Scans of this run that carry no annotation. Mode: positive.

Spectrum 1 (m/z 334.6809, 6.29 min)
<peaks>
123.011(100)
139.006(91)
121.013(59)
155.000(46)
137.009(43)
122.015(28)
153.003(26)
138.010(24)
173.012(23)
157.016(20)
</peaks>

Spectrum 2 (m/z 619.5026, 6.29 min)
<peaks>
321.240(100)
319.225(76)
540.005(48)
320.229(28)
309.212(18)
322.245(17)
308.214(17)
477.990(16)
307.213(15)
310.212(13)
</peaks>

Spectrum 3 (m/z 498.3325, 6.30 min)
<peaks>
345.221(100)
345.723(34)
346.223(32)
334.171(26)
337.221(22)
483.328(22)
239.114(22)
465.322(21)
137.009(17)
481.318(17)
</peaks>

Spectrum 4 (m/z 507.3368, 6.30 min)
<peaks>
137.009(100)
343.205(98)
352.210(61)
171.014(60)
153.003(51)
344.208(50)
353.201(42)
217.122(40)
339.230(37)
221.099(37)
</peaks>

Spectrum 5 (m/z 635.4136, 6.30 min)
<peaks>
329.194(100)
326.186(68)
326.687(29)
330.196(25)
327.184(18)
263.142(10)
327.684(8)
335.220(8)
331.194(7)
335.191(6)
</peaks>

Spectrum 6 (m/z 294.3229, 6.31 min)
<peaks>
95.049(100)
123.012(71)
95.085(50)
139.008(46)
124.014(40)
79.056(32)
109.102(29)
81.070(28)
193.016(24)
91.053(24)
</peaks>

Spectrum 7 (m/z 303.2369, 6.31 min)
<peaks>
121.014(100)
137.009(71)
153.004(42)
118.998(34)
171.015(20)
155.019(16)
104.982(13)
122.994(7)
138.987(5)
75.027(5)
</peaks>

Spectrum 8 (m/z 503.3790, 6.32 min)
<peaks>
483.333(100)
338.233(96)
239.113(95)
347.233(82)
352.211(72)
465.321(64)
467.336(58)
221.103(58)
338.730(49)
137.009(45)
</peaks>

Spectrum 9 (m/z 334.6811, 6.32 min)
<peaks>
123.012(100)
121.014(62)
139.006(61)
137.008(41)
122.014(40)
155.003(37)
173.012(24)
153.006(19)
154.004(18)
120.996(15)
</peaks>

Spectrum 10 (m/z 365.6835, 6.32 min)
<peaks>
214.986(100)
178.965(90)
196.976(86)
179.001(46)
180.981(40)
182.961(38)
194.997(32)
212.971(32)
194.960(30)
230.983(28)
</peaks>

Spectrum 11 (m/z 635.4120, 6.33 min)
<peaks>
329.194(100)
326.186(65)
326.686(35)
330.196(26)
327.185(19)
263.143(11)
335.220(9)
327.686(7)
331.193(7)
335.192(6)
</peaks>

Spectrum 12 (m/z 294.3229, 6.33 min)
<peaks>
95.049(100)
123.012(57)
95.085(46)
81.070(31)
139.006(29)
79.055(29)
193.018(23)
120.995(19)
157.017(19)
70.065(18)
</peaks>

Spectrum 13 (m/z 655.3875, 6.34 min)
<peaks>
326.186(100)
345.221(33)
327.184(30)
326.688(27)
365.173(26)
346.228(24)
369.049(24)
471.154(23)
345.723(22)
263.142(21)
</peaks>

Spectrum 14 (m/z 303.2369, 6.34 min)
<peaks>
121.014(100)
137.009(80)
153.004(50)
118.998(42)
171.014(28)
155.019(18)
122.994(12)
104.983(10)
138.988(6)
75.026(5)
</peaks>

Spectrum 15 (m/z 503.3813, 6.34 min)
<peaks>
483.329(100)
338.229(94)
347.234(89)
239.114(87)
338.732(69)
339.233(65)
352.211(58)
485.344(49)
343.208(49)
467.340(48)
</peaks>

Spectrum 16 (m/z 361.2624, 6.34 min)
<peaks>
179.002(100)
137.010(90)
121.014(71)
77.005(56)
194.998(52)
323.241(43)
210.990(40)
153.004(35)
197.011(34)
213.007(34)
</peaks>

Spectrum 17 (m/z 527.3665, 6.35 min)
<peaks>
525.339(100)
365.177(6)
525.278(6)
121.014(5)
307.212(4)
221.103(3)
</peaks>

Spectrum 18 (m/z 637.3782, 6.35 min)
<peaks>
329.194(100)
330.197(29)
331.194(12)
327.185(6)
327.685(6)
369.049(6)
326.687(6)
307.213(5)
284.958(5)
453.140(5)
</peaks>

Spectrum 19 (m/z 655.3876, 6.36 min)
<peaks>
326.186(100)
471.153(46)
453.144(34)
369.049(32)
365.173(31)
326.686(31)
639.344(29)
327.185(29)
555.243(29)
637.365(28)
</peaks>

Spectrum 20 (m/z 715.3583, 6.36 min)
<peaks>
407.172(100)
408.174(30)
367.264(17)
409.170(13)
697.329(7)
405.162(6)
629.234(6)
404.661(5)
699.311(5)
368.266(5)
</peaks>

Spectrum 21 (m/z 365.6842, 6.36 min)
<peaks>
214.987(100)
196.976(94)
180.981(57)
182.961(40)
200.971(39)
230.982(27)
198.991(26)
178.965(22)
212.970(21)
179.002(19)
</peaks>

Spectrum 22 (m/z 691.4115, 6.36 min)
<peaks>
367.179(100)
368.180(26)
214.986(14)
285.064(14)
369.178(12)
196.977(11)
267.053(9)
407.172(9)
381.245(8)
299.081(7)
</peaks>

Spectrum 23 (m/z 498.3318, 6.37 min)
<peaks>
345.220(100)
345.722(49)
346.222(36)
483.331(32)
336.212(29)
465.320(28)
239.115(24)
481.318(22)
337.219(19)
496.335(19)
</peaks>

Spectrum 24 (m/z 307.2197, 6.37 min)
<peaks>
121.014(100)
137.009(66)
153.004(30)
118.999(22)
171.015(21)
155.019(13)
122.014(13)
104.983(12)
122.994(7)
138.009(7)
</peaks>

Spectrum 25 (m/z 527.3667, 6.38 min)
<peaks>
525.339(100)
121.014(6)
356.164(4)
307.214(4)
223.119(4)
329.195(3)
137.009(3)
509.352(3)
</peaks>

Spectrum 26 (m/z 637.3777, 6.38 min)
<peaks>
329.194(100)
330.196(23)
331.191(9)
326.686(6)
327.185(6)
387.059(5)
326.186(5)
369.049(4)
298.969(4)
327.685(4)
</peaks>

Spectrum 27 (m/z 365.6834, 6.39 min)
<peaks>
196.976(100)
214.986(99)
179.002(60)
180.980(47)
182.960(45)
194.997(40)
200.971(39)
326.187(37)
307.212(30)
263.142(29)
</peaks>

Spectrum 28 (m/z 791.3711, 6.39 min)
<peaks>
407.170(100)
408.177(29)
319.220(26)
405.196(25)
321.241(23)
487.261(17)
381.243(17)
382.244(14)
511.358(13)
489.285(12)
</peaks>

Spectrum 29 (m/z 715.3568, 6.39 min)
<peaks>
407.172(100)
367.264(58)
368.269(27)
408.173(27)
713.388(21)
319.225(16)
369.277(15)
410.280(14)
307.213(14)
649.322(13)
</peaks>

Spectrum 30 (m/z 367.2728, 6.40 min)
<peaks>
179.002(100)
196.976(57)
178.965(57)
214.986(56)
194.996(51)
137.009(48)
121.014(47)
197.012(39)
180.980(32)
229.002(26)
</peaks>

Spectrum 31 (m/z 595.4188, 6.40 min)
<peaks>
433.298(100)
319.224(95)
297.169(71)
321.240(37)
434.299(36)
179.003(26)
291.192(21)
326.186(21)
320.229(17)
322.244(15)
</peaks>

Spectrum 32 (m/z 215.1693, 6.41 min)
<peaks>
100.937(100)
132.963(53)
118.948(46)
114.951(44)
116.968(23)
107.001(22)
137.008(19)
124.002(18)
114.998(15)
118.996(14)
</peaks>

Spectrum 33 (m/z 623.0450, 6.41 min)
<peaks>
321.240(100)
540.006(99)
319.225(63)
477.989(37)
558.014(29)
322.245(23)
326.186(22)
475.991(17)
393.971(14)
314.213(13)
</peaks>

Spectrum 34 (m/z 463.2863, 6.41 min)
<peaks>
423.189(100)
405.180(74)
326.186(46)
406.182(32)
314.211(23)
308.192(22)
363.167(21)
83.086(21)
307.184(19)
381.184(19)
</peaks>

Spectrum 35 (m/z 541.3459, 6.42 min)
<peaks>
539.319(100)
307.213(14)
121.014(8)
223.120(7)
137.009(7)
289.201(6)
205.107(6)
523.322(4)
239.113(4)
153.004(4)
</peaks>

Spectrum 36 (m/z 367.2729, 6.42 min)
<peaks>
179.001(100)
121.014(72)
194.996(62)
196.976(59)
214.985(41)
197.013(39)
178.965(39)
180.983(31)
137.009(30)
229.004(30)
</peaks>

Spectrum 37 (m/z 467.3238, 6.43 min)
<peaks>
314.212(100)
326.186(86)
326.686(85)
323.216(80)
314.712(54)
263.144(45)
323.720(41)
324.220(35)
327.184(29)
315.216(25)
</peaks>

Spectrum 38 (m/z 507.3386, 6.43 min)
<peaks>
343.206(100)
137.010(87)
239.114(69)
153.003(65)
221.103(62)
343.706(59)
363.165(55)
95.085(51)
345.218(49)
171.015(48)
</peaks>

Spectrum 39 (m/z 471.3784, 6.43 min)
<peaks>
137.009(100)
121.014(60)
153.004(45)
469.275(37)
321.200(28)
186.110(21)
318.695(20)
171.016(18)
155.019(16)
138.009(16)
</peaks>

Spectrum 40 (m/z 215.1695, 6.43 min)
<peaks>
100.937(100)
114.952(79)
118.947(60)
150.974(60)
132.964(57)
116.969(30)
137.009(27)
124.002(21)
168.984(20)
114.998(19)
</peaks>

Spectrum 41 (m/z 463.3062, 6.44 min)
<peaks>
463.303(100)
326.187(41)
314.210(22)
323.215(12)
307.184(12)
326.685(11)
309.198(11)
263.144(10)
307.694(9)
308.192(9)
</peaks>

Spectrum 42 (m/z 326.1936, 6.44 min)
<peaks>
121.014(100)
77.006(92)
137.008(59)
263.143(43)
221.097(35)
153.003(34)
297.169(23)
171.014(22)
205.107(22)
95.016(21)
</peaks>

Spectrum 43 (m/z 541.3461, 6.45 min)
<peaks>
539.318(100)
307.212(12)
289.202(7)
523.322(5)
223.119(4)
205.107(4)
121.013(4)
239.112(3)
</peaks>

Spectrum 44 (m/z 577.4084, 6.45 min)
<peaks>
325.079(100)
224.989(99)
240.982(78)
326.186(65)
309.083(58)
239.004(57)
255.001(46)
393.174(41)
327.089(40)
321.240(35)
</peaks>

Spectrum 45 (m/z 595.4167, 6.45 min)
<peaks>
433.298(100)
434.299(28)
179.002(21)
291.193(19)
326.186(17)
319.225(16)
435.299(15)
194.997(14)
210.992(14)
326.687(13)
</peaks>

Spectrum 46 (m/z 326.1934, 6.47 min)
<peaks>
297.167(100)
77.006(56)
121.014(55)
137.008(35)
153.003(25)
263.142(21)
221.097(20)
298.170(16)
171.014(13)
83.086(12)
</peaks>

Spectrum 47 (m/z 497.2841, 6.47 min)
<peaks>
137.009(100)
311.147(100)
184.075(76)
437.249(76)
377.231(75)
345.216(73)
153.004(71)
251.126(52)
336.213(51)
171.014(47)
</peaks>

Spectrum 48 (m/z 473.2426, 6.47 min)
<peaks>
142.939(100)
137.009(41)
121.014(33)
153.004(25)
171.015(12)
109.102(12)
186.110(9)
179.002(9)
239.112(8)
133.101(7)
</peaks>

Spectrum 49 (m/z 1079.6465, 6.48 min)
<peaks>
773.415(100)
774.419(51)
775.419(23)
461.136(15)
776.424(8)
467.214(7)
443.126(6)
462.140(6)
473.230(6)
485.223(4)
</peaks>

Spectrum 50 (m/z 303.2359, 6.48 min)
<peaks>
121.014(100)
137.009(95)
153.004(45)
118.998(45)
171.014(27)
155.020(16)
104.981(12)
138.988(11)
122.994(7)
139.025(5)
</peaks>

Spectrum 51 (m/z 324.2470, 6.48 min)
<peaks>
297.168(100)
121.014(55)
263.143(47)
137.009(46)
77.005(44)
185.154(40)
221.098(37)
205.108(34)
223.118(28)
153.003(26)
</peaks>

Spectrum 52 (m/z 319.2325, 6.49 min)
<peaks>
121.014(100)
137.009(66)
118.999(56)
153.004(46)
171.015(29)
105.020(27)
81.069(17)
149.046(16)
185.155(15)
123.014(15)
</peaks>

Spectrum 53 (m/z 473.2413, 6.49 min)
<peaks>
142.939(100)
137.008(20)
121.014(15)
153.004(14)
171.015(8)
322.208(5)
381.182(5)
186.110(5)
321.202(4)
221.103(4)
</peaks>

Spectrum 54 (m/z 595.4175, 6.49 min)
<peaks>
433.298(100)
434.302(34)
326.184(19)
179.002(18)
291.194(18)
326.686(16)
319.224(15)
263.097(15)
281.108(13)
435.296(12)
</peaks>

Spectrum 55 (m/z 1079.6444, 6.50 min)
<peaks>
773.415(100)
774.418(53)
775.418(25)
461.137(23)
473.231(8)
776.416(8)
462.138(7)
443.126(7)
463.132(4)
467.216(3)
</peaks>

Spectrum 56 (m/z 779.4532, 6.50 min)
<peaks>
473.230(100)
142.939(59)
474.233(23)
475.398(12)
307.214(10)
475.230(7)
289.201(6)
457.389(5)
463.134(4)
476.405(4)
</peaks>

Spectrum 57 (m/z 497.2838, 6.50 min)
<peaks>
345.222(100)
137.009(92)
153.003(81)
184.074(74)
336.213(64)
311.146(64)
345.719(49)
171.015(48)
121.014(42)
381.180(36)
</peaks>

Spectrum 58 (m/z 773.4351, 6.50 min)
<peaks>
461.136(100)
473.230(75)
142.939(42)
443.128(35)
467.213(23)
462.138(23)
474.235(22)
771.489(17)
463.134(14)
444.128(10)
</peaks>

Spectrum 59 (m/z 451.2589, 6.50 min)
<peaks>
371.293(100)
353.280(70)
263.141(36)
372.297(30)
194.996(28)
326.188(22)
354.281(21)
178.999(19)
180.001(19)
249.080(16)
</peaks>

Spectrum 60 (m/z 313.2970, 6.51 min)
<peaks>
95.050(100)
95.086(38)
119.085(34)
101.042(25)
109.065(25)
135.116(23)
153.003(23)
105.070(23)
81.070(20)
174.955(20)
</peaks>

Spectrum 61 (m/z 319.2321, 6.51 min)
<peaks>
121.014(100)
137.009(70)
105.019(55)
153.003(43)
118.998(35)
149.006(19)
155.019(19)
149.046(18)
171.017(17)
154.004(14)
</peaks>

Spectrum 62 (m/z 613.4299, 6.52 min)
<peaks>
307.212(100)
289.202(61)
205.108(33)
223.118(30)
308.214(25)
121.014(17)
433.298(15)
290.204(15)
239.113(15)
221.103(11)
</peaks>

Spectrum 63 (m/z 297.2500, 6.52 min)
<peaks>
95.050(100)
295.318(50)
95.087(39)
81.071(33)
79.054(28)
109.102(28)
93.070(24)
109.066(16)
105.071(15)
91.056(14)
</peaks>

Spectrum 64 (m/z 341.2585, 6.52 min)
<peaks>
77.006(100)
129.037(29)
137.009(26)
95.086(24)
95.017(22)
143.051(20)
93.071(19)
157.068(18)
81.071(16)
323.243(16)
</peaks>

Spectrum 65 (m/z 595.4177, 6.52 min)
<peaks>
433.299(100)
434.300(33)
179.001(26)
326.188(25)
435.300(23)
281.105(21)
267.092(20)
194.996(19)
291.194(17)
326.687(15)
</peaks>

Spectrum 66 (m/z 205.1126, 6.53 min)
<peaks>
75.026(100)
118.998(93)
137.008(86)
104.982(42)
153.002(38)
121.015(36)
171.015(21)
118.948(19)
100.937(18)
138.986(17)
</peaks>

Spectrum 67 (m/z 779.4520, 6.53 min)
<peaks>
473.230(100)
142.939(70)
475.400(29)
307.213(26)
474.231(22)
475.231(11)
457.387(10)
289.201(9)
601.482(9)
476.403(6)
</peaks>

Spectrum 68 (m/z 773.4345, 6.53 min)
<peaks>
461.136(100)
473.230(66)
142.939(65)
443.126(39)
771.482(29)
321.241(25)
319.225(23)
462.138(22)
474.233(16)
467.211(13)
</peaks>

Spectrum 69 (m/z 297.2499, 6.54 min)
<peaks>
95.050(100)
295.317(35)
81.071(31)
95.087(23)
93.071(22)
105.071(21)
91.054(14)
67.055(13)
79.055(13)
83.086(13)
</peaks>

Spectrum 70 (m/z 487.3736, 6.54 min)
<peaks>
137.009(100)
153.004(66)
171.015(40)
239.113(36)
221.102(30)
326.185(25)
121.015(21)
155.020(21)
467.336(20)
263.144(17)
</peaks>

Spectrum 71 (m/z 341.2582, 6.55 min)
<peaks>
77.006(100)
95.017(21)
95.087(20)
157.069(19)
143.051(19)
137.007(16)
93.070(15)
159.051(13)
121.013(11)
107.086(11)
</peaks>

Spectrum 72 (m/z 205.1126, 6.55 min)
<peaks>
118.998(100)
75.026(90)
137.009(73)
121.015(39)
153.005(34)
104.982(32)
138.988(23)
155.019(22)
114.954(18)
100.972(16)
</peaks>

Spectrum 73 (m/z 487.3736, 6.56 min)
<peaks>
137.009(100)
153.004(81)
171.015(52)
239.115(37)
221.103(34)
121.014(31)
326.187(25)
469.350(24)
155.020(22)
263.143(20)
</peaks>

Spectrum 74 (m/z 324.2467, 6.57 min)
<peaks>
121.014(100)
137.009(77)
77.006(54)
153.003(34)
174.956(24)
185.155(22)
176.936(18)
190.951(17)
118.997(17)
171.015(17)
</peaks>

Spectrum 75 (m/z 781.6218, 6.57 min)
<peaks>
475.399(100)
307.213(71)
473.230(43)
476.400(38)
289.200(36)
142.939(26)
487.268(25)
308.215(23)
457.387(21)
601.483(19)
</peaks>

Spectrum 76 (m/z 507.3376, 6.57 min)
<peaks>
137.009(100)
153.005(74)
343.207(64)
239.114(47)
171.014(40)
505.274(35)
352.712(33)
352.213(33)
381.178(33)
221.103(32)
</peaks>

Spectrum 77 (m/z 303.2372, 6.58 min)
<peaks>
121.014(100)
137.009(82)
153.005(44)
118.998(28)
171.014(19)
155.020(16)
122.994(12)
104.983(6)
139.024(4)
75.027(3)
</peaks>

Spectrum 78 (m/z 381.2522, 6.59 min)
<peaks>
121.014(100)
129.048(80)
338.231(78)
111.039(77)
153.002(68)
137.008(65)
363.317(64)
338.729(62)
347.734(58)
146.008(55)
</peaks>

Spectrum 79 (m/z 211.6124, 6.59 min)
<peaks>
124.003(100)
116.005(66)
100.937(48)
114.953(47)
114.997(42)
105.992(36)
96.989(35)
116.968(31)
88.990(29)
79.984(23)
</peaks>

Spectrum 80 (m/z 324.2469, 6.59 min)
<peaks>
121.014(100)
137.008(67)
77.005(51)
153.003(37)
174.956(19)
171.016(15)
176.936(15)
155.019(15)
122.013(14)
154.004(12)
</peaks>

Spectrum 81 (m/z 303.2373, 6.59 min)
<peaks>
121.014(100)
137.009(78)
153.004(40)
171.015(31)
118.999(28)
155.019(19)
122.993(12)
104.983(7)
156.997(6)
138.990(6)
</peaks>

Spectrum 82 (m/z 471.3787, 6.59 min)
<peaks>
137.009(100)
153.004(78)
121.014(50)
171.015(42)
469.273(32)
221.100(29)
155.019(20)
381.182(20)
321.198(18)
363.169(16)
</peaks>

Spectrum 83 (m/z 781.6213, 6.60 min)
<peaks>
475.399(100)
307.212(78)
289.201(62)
457.390(39)
487.269(38)
476.402(33)
308.213(29)
601.481(27)
473.288(24)
602.484(19)
</peaks>

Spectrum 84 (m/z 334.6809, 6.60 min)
<peaks>
123.012(100)
139.006(60)
155.002(33)
137.008(33)
121.014(32)
122.014(29)
173.012(24)
225.114(20)
153.002(20)
207.105(19)
</peaks>

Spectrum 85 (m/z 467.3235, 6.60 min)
<peaks>
314.211(100)
326.185(87)
326.686(59)
314.713(51)
323.215(49)
315.218(39)
324.219(33)
464.304(30)
263.142(30)
323.717(26)
</peaks>

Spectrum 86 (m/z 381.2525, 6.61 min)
<peaks>
111.038(100)
121.014(80)
209.048(66)
129.047(60)
193.054(55)
338.736(53)
338.236(46)
221.097(44)
73.048(40)
77.005(40)
</peaks>

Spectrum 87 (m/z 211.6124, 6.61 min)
<peaks>
124.003(100)
116.005(61)
114.998(44)
88.989(37)
118.948(36)
105.992(35)
100.938(34)
107.000(33)
114.951(30)
132.963(27)
</peaks>

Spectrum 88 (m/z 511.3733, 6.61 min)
<peaks>
508.326(100)
240.951(98)
345.218(95)
137.009(90)
509.344(75)
345.726(61)
381.185(59)
239.112(56)
256.984(55)
221.105(48)
</peaks>

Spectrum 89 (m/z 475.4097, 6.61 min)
<peaks>
263.142(100)
326.185(93)
121.015(52)
137.008(45)
326.686(42)
272.147(33)
153.004(31)
221.096(31)
254.136(28)
381.179(24)
</peaks>

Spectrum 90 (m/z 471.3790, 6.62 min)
<peaks>
137.009(100)
153.004(99)
121.015(63)
171.014(59)
469.280(49)
155.020(33)
221.102(33)
239.112(30)
318.196(28)
345.159(27)
</peaks>

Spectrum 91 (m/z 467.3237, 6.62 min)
<peaks>
326.185(100)
314.211(83)
323.217(45)
326.686(44)
323.716(43)
327.287(36)
464.306(35)
314.711(32)
324.220(31)
315.215(29)
</peaks>

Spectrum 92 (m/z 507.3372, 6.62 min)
<peaks>
137.009(100)
153.003(76)
221.104(66)
344.213(59)
343.205(48)
239.115(42)
155.018(40)
352.211(38)
471.365(37)
381.184(36)
</peaks>

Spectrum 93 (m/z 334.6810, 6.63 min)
<peaks>
123.012(100)
139.006(73)
121.015(44)
155.001(43)
137.007(42)
122.014(32)
173.013(26)
138.009(25)
207.107(24)
153.003(23)
</peaks>

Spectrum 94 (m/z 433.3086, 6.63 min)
<peaks>
179.002(100)
194.997(55)
164.986(47)
180.982(35)
197.012(32)
213.006(24)
229.001(24)
180.002(18)
198.992(16)
210.991(15)
</peaks>

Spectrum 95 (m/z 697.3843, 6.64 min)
<peaks>
409.175(100)
391.164(95)
381.180(49)
363.169(43)
410.176(27)
392.166(19)
345.157(18)
411.175(13)
651.361(12)
633.351(10)
</peaks>

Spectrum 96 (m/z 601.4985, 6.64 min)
<peaks>
319.224(100)
179.001(84)
194.997(61)
321.239(56)
197.012(43)
164.986(26)
229.002(24)
213.007(22)
180.983(21)
305.245(21)
</peaks>

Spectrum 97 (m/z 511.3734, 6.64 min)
<peaks>
508.331(100)
137.009(89)
345.220(85)
239.116(67)
256.977(64)
345.721(62)
224.951(54)
238.973(51)
113.059(44)
509.334(42)
</peaks>

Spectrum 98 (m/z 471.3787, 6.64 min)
<peaks>
137.009(100)
153.004(80)
171.015(46)
121.014(37)
469.279(32)
221.102(23)
155.019(20)
239.115(20)
118.999(16)
321.200(15)
</peaks>

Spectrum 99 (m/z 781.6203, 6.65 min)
<peaks>
475.398(100)
307.212(69)
476.401(57)
289.201(35)
601.488(29)
457.387(26)
473.291(23)
308.214(21)
205.106(21)
487.270(18)
</peaks>

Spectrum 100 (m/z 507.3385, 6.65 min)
<peaks>
137.009(100)
153.004(95)
239.112(95)
221.102(86)
343.206(81)
381.185(60)
344.214(51)
139.006(45)
348.242(44)
471.369(44)
</peaks>

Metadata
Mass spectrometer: maXis
Study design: Stool and serum metabolomes of patients with inflammatory bowel disease (Crohn's disease, ulcerative colitis) and healthy controls were profiled by untargeted LC-MS/MS. The design compares disease groups and sample types to find molecular signatures of Crohn's disease location and severity.
Run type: blank
Project: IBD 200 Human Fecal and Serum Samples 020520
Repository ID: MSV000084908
